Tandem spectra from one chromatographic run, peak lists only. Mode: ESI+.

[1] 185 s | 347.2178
102.0650 | 111; 131.0488 | 172; 133.0648 | 279; 137.0587 | 1000; 138.0629 | 99; 163.0747 | 321; 164.0775 | 182; 295.1331 | 193; 295.2231 | 128; 317.1052 | 106

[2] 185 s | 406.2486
80.0515 | 150; 89.0576 | 873; 102.0662 | 150; 124.0795 | 263; 133.0841 | 1000; 146.0925 | 137; 155.0986 | 490; 177.1117 | 643; 199.1260 | 151; 221.1401 | 173

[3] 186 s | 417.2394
89.0572 | 1000; 102.0662 | 181; 133.0845 | 803; 144.0760 | 484; 155.0982 | 258; 166.0883 | 390; 167.0694 | 345; 177.1125 | 653; 188.1021 | 590; 210.1158 | 301

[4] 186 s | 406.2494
87.0407 | 99; 89.0573 | 816; 102.0664 | 247; 124.0771 | 149; 133.0845 | 1000; 146.0932 | 185; 155.0994 | 491; 168.1038 | 175; 177.1104 | 707; 221.1364 | 210

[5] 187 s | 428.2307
89.0577 | 65; 133.0861 | 40; 166.0898 | 96; 188.1011 | 72; 417.2428 | 81; 425.2141 | 59; 425.2515 | 37; 425.7235 | 167; 426.2239 | 76; 428.2310 | 1000

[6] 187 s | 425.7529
89.0574 | 1000; 166.0864 | 459; 188.1031 | 638; 232.1272 | 400; 243.1532 | 303; 406.2460 | 389; 417.2430 | 524; 423.2062 | 654; 423.2559 | 308; 424.2463 | 405

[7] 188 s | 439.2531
89.0572 | 1000; 133.0846 | 923; 144.0764 | 487; 166.0902 | 771; 177.1105 | 573; 188.1032 | 500; 199.1256 | 155; 210.1187 | 222; 221.1425 | 176; 437.2470 | 206

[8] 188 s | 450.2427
89.0576 | 62; 144.0747 | 52; 166.0896 | 46; 188.1035 | 63; 232.1291 | 44; 439.2533 | 41; 447.2349 | 102; 447.7376 | 112; 448.2387 | 53; 450.2427 | 1000

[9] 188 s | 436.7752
89.0574 | 1000; 133.0847 | 905; 144.0762 | 333; 155.0991 | 134; 166.0909 | 312; 177.1112 | 480; 188.1027 | 258; 210.1148 | 182; 221.1399 | 177; 435.2324 | 221

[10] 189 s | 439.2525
89.0567 | 1000; 133.0845 | 654; 144.0778 | 571; 166.0893 | 649; 177.1121 | 484; 188.1022 | 345; 199.1261 | 172; 210.1168 | 183; 221.1385 | 212; 437.2496 | 364

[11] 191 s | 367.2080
119.0880 | 38; 251.1246 | 281; 252.1273 | 36; 291.1711 | 34; 293.1319 | 76; 309.1679 | 104; 348.1044 | 49; 349.2052 | 89; 365.1933 | 191; 367.2097 | 1000

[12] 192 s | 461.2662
89.0573 | 1000; 133.0845 | 911; 144.0745 | 624; 155.0998 | 214; 166.0883 | 623; 177.1116 | 466; 188.1030 | 314; 210.1162 | 391; 221.1355 | 250; 232.1307 | 287

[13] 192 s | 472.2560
89.0570 | 81; 133.0869 | 53; 144.0739 | 56; 166.0906 | 38; 210.1173 | 63; 461.2628 | 81; 469.2496 | 175; 469.7479 | 186; 470.2544 | 67; 472.2558 | 1000

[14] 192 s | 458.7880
89.0569 | 1000; 133.0844 | 829; 144.0748 | 250; 166.0903 | 325; 177.1117 | 837; 188.1017 | 197; 199.1236 | 191; 210.1159 | 239; 221.1401 | 420; 457.1464 | 344

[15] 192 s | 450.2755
80.0502 | 166; 89.0571 | 670; 102.0651 | 278; 124.0795 | 209; 133.0843 | 1000; 146.0922 | 107; 155.1004 | 331; 177.1113 | 546; 199.1225 | 240; 221.1386 | 222

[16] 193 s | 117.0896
75.0404 | 103; 81.0655 | 14; 85.0040 | 17; 87.0396 | 46; 89.0572 | 222; 90.0585 | 22; 117.0888 | 1000

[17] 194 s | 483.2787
89.0573 | 692; 133.0839 | 1000; 144.0749 | 457; 166.0901 | 793; 177.1121 | 583; 188.1028 | 479; 199.1265 | 214; 210.1161 | 318; 221.1372 | 329; 243.1511 | 165

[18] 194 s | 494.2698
89.0570 | 100; 166.0914 | 45; 188.1013 | 67; 210.1161 | 70; 254.1396 | 39; 483.2796 | 64; 483.7828 | 41; 491.2610 | 135; 491.7650 | 93; 494.2701 | 1000

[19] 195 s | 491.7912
89.0574 | 873; 133.0856 | 1000; 144.0766 | 614; 166.0902 | 523; 188.1012 | 536; 210.1147 | 581; 232.1284 | 497; 254.1428 | 529; 483.2758 | 607; 483.7749 | 597

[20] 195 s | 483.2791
89.0565 | 1000; 133.0857 | 947; 144.0747 | 520; 155.1013 | 232; 166.0895 | 516; 177.1118 | 533; 188.1037 | 353; 210.1185 | 499; 221.1371 | 606; 232.1306 | 204

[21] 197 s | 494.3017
89.0576 | 871; 102.0652 | 137; 124.0799 | 182; 133.0850 | 1000; 155.0983 | 399; 177.1114 | 672; 199.1260 | 220; 221.1375 | 332; 243.1505 | 93; 265.1653 | 98

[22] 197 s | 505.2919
89.0564 | 988; 133.0849 | 1000; 144.0757 | 349; 166.0891 | 569; 177.1110 | 657; 188.1029 | 613; 210.1150 | 258; 211.1701 | 176; 221.1366 | 276; 232.1304 | 259

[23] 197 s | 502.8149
89.0576 | 800; 133.0851 | 1000; 144.0768 | 331; 155.0968 | 192; 166.0888 | 272; 177.1116 | 601; 188.1038 | 333; 199.1249 | 165; 210.1171 | 289; 221.1390 | 360

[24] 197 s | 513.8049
89.0569 | 357; 133.0836 | 783; 166.0882 | 257; 177.1088 | 359; 211.1676 | 698; 232.1288 | 331; 254.1426 | 257; 276.1559 | 255; 505.2914 | 1000; 505.7917 | 558

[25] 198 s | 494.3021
80.0510 | 158; 87.0425 | 154; 89.0567 | 588; 124.0787 | 172; 133.0848 | 1000; 155.0987 | 358; 177.1114 | 557; 199.1235 | 241; 221.1362 | 326; 492.2550 | 135

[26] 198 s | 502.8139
89.0567 | 483; 133.0849 | 1000; 166.0904 | 391; 177.1138 | 263; 188.1037 | 190; 199.1210 | 237; 210.1174 | 137; 221.1392 | 308; 243.1518 | 209; 494.2953 | 126

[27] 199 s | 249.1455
85.0596 | 35; 99.0424 | 29; 113.0564 | 28; 135.0778 | 32; 198.0645 | 32; 220.0679 | 35; 233.1555 | 42; 239.0884 | 30; 247.1333 | 36; 249.1455 | 1000

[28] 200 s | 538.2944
89.0571 | 70; 133.0845 | 82; 166.0887 | 54; 177.1129 | 63; 276.1587 | 47; 527.8055 | 62; 535.2812 | 109; 535.7919 | 78; 536.2881 | 67; 538.2965 | 1000

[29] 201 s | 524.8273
89.0580 | 789; 124.0799 | 201; 133.0849 | 1000; 165.0901 | 190; 166.0878 | 296; 177.1102 | 332; 181.0489 | 293; 267.1537 | 229; 523.2454 | 226; 523.2817 | 555

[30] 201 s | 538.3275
89.0572 | 739; 124.0792 | 153; 133.0850 | 1000; 146.0909 | 129; 155.0974 | 391; 177.1113 | 809; 199.1245 | 324; 221.1384 | 330; 243.1519 | 133; 535.2865 | 157

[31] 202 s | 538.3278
87.0429 | 126; 89.0576 | 691; 102.0658 | 185; 124.0801 | 128; 133.0848 | 1000; 155.0986 | 416; 177.1114 | 658; 199.1252 | 312; 221.1387 | 337; 243.1512 | 130

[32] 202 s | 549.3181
89.0561 | 770; 133.0853 | 1000; 144.0766 | 237; 155.0987 | 241; 166.0900 | 616; 177.1116 | 547; 188.1033 | 341; 210.1168 | 477; 221.1380 | 324; 232.1236 | 401

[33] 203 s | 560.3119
89.0575 | 754; 133.0843 | 1000; 155.0980 | 334; 168.1046 | 156; 177.1116 | 832; 199.1242 | 423; 221.1376 | 408; 243.1539 | 153; 265.1663 | 169; 560.3121 | 799

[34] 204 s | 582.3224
89.0569 | 72; 166.0883 | 45; 184.0720 | 65; 254.1431 | 62; 571.3316 | 56; 571.8317 | 70; 579.3077 | 110; 579.8425 | 96; 580.3409 | 89; 582.3225 | 1000

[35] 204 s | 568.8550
89.0564 | 446; 133.0847 | 732; 166.0900 | 316; 177.1113 | 354; 184.0729 | 1000; 188.1028 | 373; 210.1167 | 219; 221.1406 | 195; 232.1274 | 178; 567.3094 | 498

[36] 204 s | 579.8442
133.0824 | 411; 177.1098 | 351; 184.0707 | 266; 209.0785 | 368; 232.1297 | 504; 254.1431 | 262; 276.1560 | 302; 571.3284 | 834; 571.8351 | 317; 579.8372 | 1000

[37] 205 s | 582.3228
89.0597 | 102; 133.0849 | 75; 184.0722 | 157; 571.3324 | 85; 571.8359 | 88; 579.3080 | 184; 579.3564 | 55; 579.8405 | 121; 580.3405 | 91; 582.3239 | 1000

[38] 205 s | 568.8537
89.0578 | 290; 133.0856 | 282; 177.1125 | 204; 184.0728 | 1000; 210.1181 | 103; 221.1386 | 111; 254.1399 | 163; 549.3204 | 107; 566.3008 | 123; 567.3126 | 352

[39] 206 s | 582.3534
89.0573 | 788; 102.0649 | 122; 124.0793 | 196; 133.0842 | 1000; 155.0986 | 305; 177.1110 | 686; 199.1245 | 475; 221.1384 | 604; 243.1499 | 215; 265.1655 | 220

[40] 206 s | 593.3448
89.0571 | 785; 133.0845 | 1000; 144.0750 | 316; 166.0887 | 463; 177.1132 | 539; 188.1024 | 390; 210.1154 | 278; 221.1380 | 417; 232.1293 | 332; 254.1424 | 347

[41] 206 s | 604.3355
89.0587 | 68; 133.0833 | 113; 177.1118 | 74; 254.1403 | 57; 593.3425 | 113; 593.8505 | 64; 601.3200 | 80; 601.8521 | 186; 602.3513 | 101; 604.3340 | 1000

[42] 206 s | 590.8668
89.0576 | 901; 133.0847 | 1000; 177.1117 | 568; 188.1019 | 427; 210.1158 | 339; 221.1413 | 275; 232.1277 | 255; 265.1642 | 287; 309.1931 | 222; 590.8662 | 202

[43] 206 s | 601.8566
89.0581 | 694; 133.0844 | 608; 177.1098 | 263; 254.1421 | 229; 590.8723 | 247; 593.3450 | 357; 593.8458 | 455; 594.3493 | 226; 599.3752 | 326; 601.8574 | 1000

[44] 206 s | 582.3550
89.0572 | 688; 102.0657 | 154; 133.0848 | 1000; 155.0971 | 324; 177.1119 | 829; 199.1253 | 427; 221.1395 | 403; 243.1511 | 391; 265.1651 | 163; 579.3022 | 297

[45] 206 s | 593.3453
89.0567 | 688; 107.0465 | 335; 131.0464 | 255; 133.0848 | 685; 166.0890 | 295; 177.1115 | 306; 221.1408 | 297; 283.1697 | 505; 307.1687 | 1000; 349.1811 | 354

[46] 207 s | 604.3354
133.0829 | 101; 177.1155 | 48; 188.1031 | 45; 351.2142 | 38; 593.3472 | 69; 593.8499 | 80; 601.3264 | 81; 601.8545 | 143; 602.3516 | 125; 604.3362 | 1000

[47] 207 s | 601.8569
89.0570 | 380; 133.0839 | 411; 144.0758 | 221; 177.1107 | 221; 210.1146 | 238; 590.8619 | 276; 593.3483 | 221; 593.8435 | 368; 599.2874 | 223; 601.8553 | 1000

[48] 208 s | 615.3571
89.0574 | 887; 133.0842 | 1000; 144.0752 | 386; 166.0885 | 503; 177.1116 | 788; 184.0747 | 299; 210.1175 | 305; 232.1314 | 319; 254.1415 | 509; 615.3528 | 301

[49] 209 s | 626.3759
89.0574 | 284; 133.0855 | 279; 155.0979 | 86; 177.1103 | 280; 221.1348 | 197; 265.1637 | 90; 541.0076 | 92; 623.0327 | 1000; 623.3342 | 164; 624.0346 | 231

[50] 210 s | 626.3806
89.0574 | 339; 133.0843 | 476; 155.0990 | 225; 177.1125 | 477; 221.1393 | 159; 243.1510 | 184; 265.1670 | 135; 623.0304 | 1000; 623.3183 | 137; 624.0342 | 285

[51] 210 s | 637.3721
89.0569 | 888; 133.0846 | 1000; 166.0904 | 314; 177.1132 | 858; 188.1023 | 252; 210.1168 | 276; 221.1406 | 238; 232.1281 | 280; 634.8900 | 354; 637.3730 | 344

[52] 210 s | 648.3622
89.0579 | 52; 133.0861 | 52; 144.0782 | 36; 166.0897 | 35; 637.3668 | 63; 637.8729 | 43; 645.3594 | 62; 645.8871 | 179; 646.3862 | 159; 648.3633 | 1000

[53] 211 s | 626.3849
89.0570 | 95; 133.0859 | 157; 177.1097 | 87; 184.0735 | 63; 221.1385 | 97; 243.1530 | 65; 623.0328 | 1000; 623.3253 | 77; 624.0284 | 280; 624.3264 | 75

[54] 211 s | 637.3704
89.0569 | 347; 124.0810 | 263; 133.0848 | 1000; 166.0897 | 281; 177.1108 | 447; 188.1055 | 249; 210.1145 | 339; 232.1309 | 383; 591.3480 | 249; 635.3574 | 343

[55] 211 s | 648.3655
89.0571 | 512; 133.0849 | 864; 177.1107 | 330; 199.1238 | 258; 221.1371 | 308; 243.1500 | 276; 265.1641 | 158; 645.3530 | 148; 645.8734 | 174; 648.3600 | 1000

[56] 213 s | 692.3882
89.0581 | 35; 133.0861 | 34; 210.1181 | 51; 351.2140 | 49; 681.3946 | 91; 681.9014 | 34; 689.3804 | 38; 689.9080 | 355; 690.4108 | 234; 692.3867 | 1000

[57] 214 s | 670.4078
89.0567 | 244; 124.0780 | 203; 133.0849 | 651; 155.0994 | 220; 177.1141 | 1000; 199.1257 | 443; 221.1366 | 777; 243.1522 | 545; 265.1637 | 208; 667.3564 | 553

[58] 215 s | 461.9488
80.0522 | 275; 89.0577 | 742; 102.0658 | 433; 124.0789 | 433; 133.0844 | 1000; 146.0919 | 136; 155.0982 | 366; 177.1110 | 677; 199.1228 | 178; 221.1374 | 150

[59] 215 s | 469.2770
89.0576 | 995; 102.0686 | 265; 124.0780 | 245; 133.0852 | 991; 144.0765 | 387; 177.1129 | 620; 188.1019 | 314; 199.1268 | 327; 221.1373 | 508; 467.2588 | 1000

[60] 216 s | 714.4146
89.0577 | 485; 124.0801 | 464; 133.0838 | 1000; 155.1008 | 498; 199.1258 | 498; 221.1377 | 494; 265.1661 | 549; 711.3829 | 788; 712.3818 | 464; 712.4254 | 553

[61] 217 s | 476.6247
80.0524 | 162; 89.0574 | 777; 102.0657 | 320; 124.0794 | 246; 133.0847 | 1000; 146.0933 | 182; 155.0975 | 495; 168.1080 | 170; 177.1102 | 594; 199.1255 | 207

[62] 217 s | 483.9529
89.0574 | 1000; 102.0664 | 407; 124.0774 | 352; 133.0851 | 725; 144.0750 | 455; 146.0929 | 266; 166.0898 | 469; 177.1126 | 404; 481.2639 | 280; 482.2668 | 256

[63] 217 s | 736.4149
89.0572 | 68; 133.0856 | 108; 177.1117 | 82; 349.2010 | 73; 725.4191 | 97; 725.9327 | 109; 733.3892 | 55; 733.9351 | 199; 734.4324 | 264; 736.4123 | 1000

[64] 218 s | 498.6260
80.0548 | 216; 89.0569 | 609; 124.0790 | 219; 133.0848 | 1000; 144.0764 | 351; 155.0972 | 280; 166.0884 | 312; 177.1104 | 378; 188.1043 | 283; 221.1352 | 211

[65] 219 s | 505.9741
80.0522 | 137; 89.0574 | 737; 102.0663 | 290; 124.0798 | 298; 133.0843 | 1000; 146.0933 | 279; 155.0978 | 382; 177.1114 | 746; 199.1259 | 171; 221.1375 | 289

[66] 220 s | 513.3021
89.0583 | 1000; 102.0660 | 367; 124.0783 | 308; 133.0838 | 692; 144.0765 | 330; 177.1113 | 946; 188.1009 | 239; 210.1169 | 241; 221.1402 | 254; 265.1607 | 219

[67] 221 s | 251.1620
108.0705 | 73; 109.0972 | 62; 131.0877 | 64; 148.0523 | 77; 205.0953 | 54; 207.1689 | 54; 232.1395 | 83; 233.1236 | 56; 240.0837 | 64; 251.1608 | 1000

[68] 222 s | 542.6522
87.0412 | 187; 89.0574 | 473; 124.0783 | 208; 133.0846 | 1000; 144.0761 | 299; 155.0969 | 270; 166.0916 | 253; 177.1108 | 284; 188.1032 | 427; 221.1378 | 232

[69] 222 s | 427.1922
187.0964 | 74; 201.0420 | 78; 209.0743 | 82; 209.1214 | 72; 227.1240 | 78; 249.1503 | 78; 309.7209 | 93; 409.1915 | 74; 425.2153 | 463; 427.1917 | 1000

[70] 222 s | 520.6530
89.0572 | 489; 102.0657 | 151; 133.0848 | 1000; 155.0945 | 404; 167.0674 | 160; 168.1105 | 241; 177.1117 | 862; 199.1259 | 345; 221.1355 | 188; 503.3020 | 157

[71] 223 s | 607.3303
184.0712 | 54; 273.0748 | 33; 457.1622 | 48; 569.9803 | 44; 589.2884 | 31; 604.2819 | 40; 605.2058 | 32; 605.2871 | 61; 605.3337 | 72; 607.3306 | 1000

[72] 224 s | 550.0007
80.0522 | 241; 89.0573 | 782; 102.0639 | 293; 124.0786 | 304; 133.0843 | 1000; 155.0983 | 202; 177.1116 | 873; 199.1236 | 295; 221.1407 | 423; 547.2970 | 198

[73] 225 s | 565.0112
89.0568 | 533; 102.0655 | 221; 124.0794 | 176; 133.0845 | 981; 146.0921 | 214; 155.1009 | 269; 177.1119 | 1000; 221.1358 | 247; 563.2813 | 239; 563.3195 | 213

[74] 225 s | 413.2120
81.0675 | 104; 119.0850 | 143; 125.0929 | 156; 177.0932 | 125; 193.1219 | 135; 209.1149 | 112; 395.2781 | 104; 411.1888 | 148; 411.2359 | 250; 413.2134 | 1000

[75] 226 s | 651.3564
184.0749 | 63; 200.0872 | 25; 205.1188 | 33; 349.2055 | 24; 648.2938 | 28; 648.3445 | 29; 648.4077 | 26; 649.3107 | 65; 649.3503 | 78; 651.3569 | 1000

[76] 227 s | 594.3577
89.0583 | 870; 133.0847 | 1000; 155.0994 | 326; 167.0683 | 225; 177.1104 | 666; 191.0723 | 233; 591.3158 | 551; 591.3424 | 473; 592.3234 | 456; 594.3541 | 250

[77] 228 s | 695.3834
133.0820 | 35; 197.1277 | 34; 296.1309 | 46; 309.2111 | 41; 383.1418 | 43; 584.2471 | 46; 692.3801 | 51; 693.2850 | 36; 693.3834 | 110; 695.3834 | 1000

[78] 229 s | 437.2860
183.1140 | 26; 206.1258 | 27; 233.1130 | 26; 290.1526 | 29; 297.1588 | 24; 417.2193 | 35; 420.2848 | 26; 435.2323 | 280; 435.2712 | 328; 437.2852 | 1000

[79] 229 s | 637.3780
133.0856 | 127; 176.0837 | 151; 188.0983 | 146; 265.1460 | 127; 349.1939 | 129; 484.2287 | 108; 523.2693 | 100; 634.3678 | 280; 635.3687 | 404; 637.3749 | 1000

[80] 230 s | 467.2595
95.0459 | 96; 229.1516 | 80; 251.1271 | 291; 255.1146 | 81; 293.1380 | 240; 351.1810 | 99; 449.2619 | 138; 451.2606 | 101; 465.2398 | 419; 467.2591 | 1000

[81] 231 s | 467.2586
145.1014 | 84; 180.1014 | 83; 251.1251 | 452; 265.1386 | 106; 293.1346 | 124; 309.1714 | 104; 431.2401 | 93; 464.2536 | 87; 465.2428 | 574; 467.2588 | 1000

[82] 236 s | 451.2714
251.1285 | 158; 309.1706 | 243; 333.2065 | 89; 335.1873 | 354; 349.1940 | 97; 393.2212 | 118; 414.2192 | 92; 433.2493 | 183; 449.2497 | 1000; 449.2907 | 149

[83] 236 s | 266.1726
117.0907 | 592; 139.0498 | 760; 149.0905 | 629; 176.0802 | 629; 195.1776 | 666; 207.1387 | 703; 221.0836 | 648; 221.1525 | 1000; 247.1439 | 760; 249.1120 | 574

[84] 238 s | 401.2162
125.0945 | 144; 171.1006 | 74; 189.1105 | 127; 213.1126 | 155; 227.1243 | 157; 245.1391 | 133; 363.2188 | 79; 387.2361 | 85; 399.2050 | 89; 401.2177 | 1000

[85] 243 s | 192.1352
91.0557 | 34; 100.0735 | 55; 119.0463 | 464; 120.0330 | 57; 120.0527 | 37; 121.1074 | 36; 133.0815 | 34; 161.0523 | 44; 179.0382 | 34; 192.1378 | 1000

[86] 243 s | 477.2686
125.0968 | 168; 151.1122 | 181; 228.1322 | 157; 233.1154 | 152; 289.1644 | 165; 457.2456 | 299; 459.2573 | 381; 460.2597 | 265; 475.1963 | 160; 475.2609 | 1000

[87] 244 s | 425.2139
133.0892 | 89; 133.1031 | 122; 143.1070 | 70; 155.1076 | 101; 183.0942 | 104; 209.1121 | 59; 422.7172 | 159; 423.1941 | 80; 423.2325 | 353; 425.2155 | 1000

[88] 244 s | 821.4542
167.0812 | 163; 231.0741 | 182; 267.1294 | 124; 299.0826 | 124; 355.1237 | 121; 505.2102 | 156; 507.2957 | 143; 533.6954 | 124; 819.4417 | 234; 821.4488 | 1000

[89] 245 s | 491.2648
207.1351 | 145; 228.1230 | 115; 229.1212 | 109; 245.1487 | 117; 285.1131 | 128; 431.2309 | 136; 473.3106 | 124; 488.3204 | 113; 489.2468 | 531; 491.2671 | 1000

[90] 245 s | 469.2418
141.0898 | 196; 143.1052 | 252; 249.1034 | 212; 251.1228 | 209; 285.0247 | 160; 435.2590 | 225; 451.2166 | 160; 466.2884 | 255; 467.2614 | 523; 469.2413 | 1000

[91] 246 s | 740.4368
137.1041 | 97; 169.1248 | 110; 184.0735 | 1000; 347.1837 | 110; 379.2053 | 86; 722.4284 | 140; 737.3506 | 99; 737.3957 | 183; 737.4276 | 149; 740.4336 | 692

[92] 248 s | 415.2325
97.0992 | 47; 107.0833 | 36; 125.0921 | 55; 153.0891 | 25; 171.1003 | 112; 189.1113 | 49; 227.1273 | 66; 397.2238 | 60; 413.2068 | 32; 415.2332 | 1000

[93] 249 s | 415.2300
88.0736 | 96; 97.0997 | 119; 171.0969 | 83; 189.1129 | 115; 227.1270 | 84; 265.1231 | 84; 397.2196 | 132; 399.2077 | 79; 413.2694 | 86; 415.2306 | 1000

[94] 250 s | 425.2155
81.0658 | 149; 83.0458 | 163; 109.0624 | 132; 169.0831 | 107; 371.2189 | 118; 383.0615 | 113; 409.2498 | 141; 423.1902 | 256; 423.2369 | 121; 425.2148 | 1000

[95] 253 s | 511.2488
125.0934 | 82; 209.1135 | 114; 254.1256 | 85; 453.2246 | 78; 495.2557 | 94; 508.2868 | 84; 509.2319 | 173; 509.2817 | 206; 509.3122 | 253; 511.2486 | 1000

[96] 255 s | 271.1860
93.0306 | 85; 123.0830 | 89; 128.0620 | 85; 169.1275 | 105; 172.0789 | 131; 235.0632 | 92; 251.0998 | 115; 252.2109 | 98; 254.1481 | 105; 271.1888 | 1000

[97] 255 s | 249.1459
107.0858 | 66; 144.0625 | 61; 171.0818 | 68; 176.0751 | 66; 189.0722 | 75; 207.1405 | 94; 227.1107 | 82; 231.1017 | 113; 247.1259 | 78; 249.1465 | 1000

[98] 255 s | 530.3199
125.0932 | 404; 135.0795 | 376; 167.1059 | 596; 209.1165 | 569; 225.1049 | 431; 317.1647 | 459; 475.2750 | 477; 513.2936 | 532; 527.2717 | 835; 527.3026 | 1000

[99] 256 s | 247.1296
125.0870 | 85; 151.0782 | 110; 153.1280 | 88; 186.0840 | 113; 205.0976 | 123; 211.0791 | 107; 227.0504 | 91; 236.1153 | 110; 238.1368 | 85; 247.1306 | 1000

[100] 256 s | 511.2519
127.1065 | 49; 143.1030 | 79; 267.1464 | 49; 331.1954 | 50; 353.1464 | 48; 355.1178 | 58; 363.2185 | 48; 509.2395 | 85; 509.2908 | 102; 511.2518 | 1000
